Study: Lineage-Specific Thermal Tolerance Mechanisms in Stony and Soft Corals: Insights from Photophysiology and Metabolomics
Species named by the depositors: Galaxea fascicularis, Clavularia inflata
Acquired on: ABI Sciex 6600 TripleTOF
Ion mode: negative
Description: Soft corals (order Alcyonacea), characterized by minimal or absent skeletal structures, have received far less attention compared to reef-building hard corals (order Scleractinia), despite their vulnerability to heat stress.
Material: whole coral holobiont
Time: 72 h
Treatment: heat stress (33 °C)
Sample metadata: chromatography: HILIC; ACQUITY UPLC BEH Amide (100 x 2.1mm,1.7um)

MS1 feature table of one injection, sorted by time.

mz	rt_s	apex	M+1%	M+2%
253.218	31	3.9e6	-	-
299.177	31	3.8e6	-	-
111.020	31	3.0e6	-	-
277.217	31	2.6e6	-	-
721.541	32	8.8e6	-	-
795.593	32	8.8e6	-	-
287.202	32	8.0e6	-	-
150.056	32	7.3e6	-	-
156.067	32	6.7e6	-	-
112.999	32	6.4e6	-	-
289.181	32	5.6e6	-	-
89.015	32	5.4e6	-	-
124.040	32	5.2e6	-	-
96.960	32	5.1e6	-	-
644.493	32	4.7e6	-	-
534.105	32	4.6e6	-	-
1034.549	32	3.9e6	-	-
165.067	32	3.8e6	-	-
419.353	32	3.4e6	-	-
811.589	32	3.1e6	-	-
196.025	32	2.9e6	-	-
100.004	32	2.8e6	-	-
158.047	32	2.7e6	-	-
114.934	32	2.5e6	-	-
528.888	32	2.3e6	-	-
78.919	32	9.6e6	-	-
239.129	32	8.6e6	-	-
426.229	32	6.7e6	-	-
683.428	32	5.9e6	-	-
630.477	32	5.8e6	-	-
831.542	32	5.6e6	72	-
889.549	32	5.6e6	-	-
188.963	32	5.1e6	-	-
106.005	32	4.9e6	-	-
531.069	32	4.5e6	-	-
653.408	32	3.5e6	-	-
463.379	32	3.3e6	-	-
122.996	32	3.1e6	-	-
549.360	32	3.0e6	-	-
99.009	32	2.6e6	-	-
